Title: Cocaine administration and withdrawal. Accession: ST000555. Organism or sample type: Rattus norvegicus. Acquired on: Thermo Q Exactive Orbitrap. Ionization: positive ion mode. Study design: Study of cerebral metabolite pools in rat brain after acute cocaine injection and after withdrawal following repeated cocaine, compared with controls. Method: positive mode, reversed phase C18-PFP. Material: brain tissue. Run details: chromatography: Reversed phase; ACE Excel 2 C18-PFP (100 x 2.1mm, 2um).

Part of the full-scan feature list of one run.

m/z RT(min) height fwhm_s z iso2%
225.9 2.37 1.6e5 2 - -
146.1 2.41 1.6e5 2 - -
96.0 2.42 2.4e5 11 - -
114.1 2.47 4.1e5 3 1 -
300.1 2.47 3.8e5 2 1 -
596.2 2.47 5.2e5 2 - -
477.2 2.47 1.9e5 2 1 -
794.4 2.48 1.9e5 2 - -
261.1 2.48 1.7e5 2 - -
227.2 2.49 3.8e5 19 - -
440.2 2.49 2.6e5 2 - -
435.9 2.51 2.4e5 2 - -
469.6 2.52 1.4e6 2 - -
704.2 2.52 3.2e5 2 - -
197.1 2.54 7.4e5 2 - -
198.1 2.54 2.3e5 2 - -
416.1 2.55 1.7e6 2 1 6
169.2 2.57 8.6e6 2 - -
170.2 2.57 2.1e6 2 1 -
336.8 2.57 1.3e6 2 1 8
187.0 2.57 7.1e5 2 1 -
359.0 2.57 5.9e5 2 - -
360.0 2.57 3.1e5 2 1 19
191.2 2.57 2.0e5 2 - -
433.0 2.57 1.7e5 2 - -
186.0 2.57 2.8e6 2 - -
168.2 2.57 2.1e6 2 - -
335.8 2.57 5.1e5 2 - -
358.0 2.57 3.0e5 2 - -
334.9 2.57 1.8e5 2 - -
432.3 2.57 1.6e5 2 - -
352.8 2.58 3.9e5 2 1 15
573.9 2.58 1.6e5 2 1 27
367.9 2.59 3.5e5 3 - -
261.2 2.59 2.9e5 2 1 -
185.1 2.60 6.8e6 2 - -
368.8 2.60 2.9e6 2 1 3
201.9 2.60 1.1e6 2 1 -
390.9 2.60 2.6e5 2 1 15
385.7 2.60 2.3e5 2 - -
201.2 2.60 1.7e5 3 - -
207.2 2.60 1.5e5 2 - -
194.1 2.62 2.3e5 3 - -
710.9 2.62 2.3e5 2 - -
415.8 2.64 6.4e5 2 1 5
357.0 2.64 6.1e5 2 1 4
566.8 2.64 2.7e5 3 - -
415.1 2.64 2.3e5 2 - -
755.6 2.64 1.6e5 2 - -
401.8 2.65 1.2e6 3 1 4
401.0 2.65 2.7e5 3 - -
400.1 2.65 1.5e5 4 - -
569.1 2.65 4.8e5 3 - -
720.2 2.65 1.8e5 2 - -
235.2 2.66 6.7e5 2 1 3
344.2 2.66 4.5e5 2 1 6
725.1 2.66 2.8e5 3 - -
580.3 2.66 2.2e5 3 1 18
627.8 2.67 2.1e5 3 1 -
118.2 2.68 3.0e5 156 - -
627.7 2.68 2.1e5 3 1 -
488.7 2.69 3.0e5 2 - -
564.0 2.70 5.5e5 2 - -
751.6 2.70 2.1e5 2 - -
190.1 2.70 2.3e5 5 - -
302.3 2.71 1.8e5 2 1 15
598.0 2.71 1.8e5 2 - -
267.9 2.71 1.6e5 2 1 -
699.4 2.72 1.6e5 3 - -
362.0 2.73 2.6e6 3 1 -
364.1 2.73 9.9e5 2 1 3
400.8 2.73 7.1e5 2 1 17
931.5 2.73 1.6e5 3 - -
397.9 2.73 1.5e5 4 - -
200.1 2.74 4.4e7 2 1 29
398.7 2.74 1.1e6 2 1 -
347.9 2.74 1.5e5 2 - -
699.0 2.74 3.5e5 3 1 7
559.5 2.74 2.3e5 4 1 -
874.7 2.75 7.3e5 3 - -
865.3 2.75 1.6e5 2 1 -
656.6 2.76 3.5e6 2 - -
525.5 2.76 1.6e6 2 - -
875.2 2.76 1.2e6 3 - -
670.6 2.76 2.6e5 4 1 -
438.0 2.76 1.5e5 2 1 -
502.9 2.76 9.1e5 2 1 3
670.0 2.76 4.9e5 3 - -
656.0 2.76 4.2e5 3 - -
495.6 2.78 1.9e5 2 1 -
618.4 2.78 1.6e5 2 - -
373.1 2.78 1.5e5 3 1 -
245.1 2.79 2.6e5 2 1 -
550.3 2.79 2.4e5 1 1 -
539.1 2.80 5.1e5 2 1 8
102.2 2.80 4.1e5 18 - -
166.1 2.80 2.9e5 8 1 -
985.9 2.80 2.5e5 2 1 -
751.0 2.80 1.6e5 2 - -
740.0 2.81 1.1e6 3 1 3
